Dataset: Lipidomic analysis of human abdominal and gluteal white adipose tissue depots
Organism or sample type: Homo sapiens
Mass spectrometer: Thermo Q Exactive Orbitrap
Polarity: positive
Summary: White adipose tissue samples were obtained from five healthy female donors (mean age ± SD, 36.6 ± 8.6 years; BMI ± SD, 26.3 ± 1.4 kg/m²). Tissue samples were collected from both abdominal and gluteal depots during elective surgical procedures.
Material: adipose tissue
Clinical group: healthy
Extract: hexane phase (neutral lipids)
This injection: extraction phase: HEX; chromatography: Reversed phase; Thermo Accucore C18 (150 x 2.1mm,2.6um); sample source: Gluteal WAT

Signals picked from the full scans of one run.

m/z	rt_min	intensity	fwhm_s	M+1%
692.836	15.39	1.3e5	266	-
827.714	15.39	1.1e5	40	-
269.248	15.39	1.0e5	22	-
810.662	15.44	9.5e5	19	-
807.591	15.44	8.4e5	19	52
425.135	15.44	2.2e5	392	-
831.590	15.44	2.1e5	11	-
827.617	15.44	2.1e5	16	-
815.698	15.44	1.9e5	11	-
773.624	15.44	1.8e5	14	-
804.672	15.44	1.7e5	54	-
822.719	15.44	1.6e5	41	-
571.429	15.44	1.4e5	62	-
504.391	15.44	1.1e5	284	-
768.672	15.48	2.6e5	19	-
717.544	15.48	2.5e5	35	-
886.751	15.53	1.2e6	75	59
670.599	15.53	1.1e6	27	47
891.707	15.53	1.1e6	73	63
677.513	15.53	7.3e5	14	45
702.574	15.53	5.5e5	43	26
796.646	15.53	4.9e5	14	-
801.602	15.53	2.5e5	11	-
909.793	15.53	1.3e5	16	-
789.602	15.58	1.3e6	19	55
782.582	15.58	6.7e5	16	39
675.555	15.58	5.8e5	27	45
787.540	15.58	3.2e5	11	-
805.576	15.58	3.2e5	16	52
907.678	15.58	1.6e5	59	-
394.302	15.58	1.2e5	27	-
352.247	15.58	1.1e5	27	-
648.631	15.62	7.8e5	14	49
622.615	15.62	5.3e5	11	-
701.570	15.66	1.2e6	41	-
846.662	15.66	9.6e5	11	63
836.678	15.66	8.1e5	22	55
841.633	15.66	5.5e5	22	62
851.618	15.66	5.0e5	11	-
644.597	15.66	3.8e5	11	-
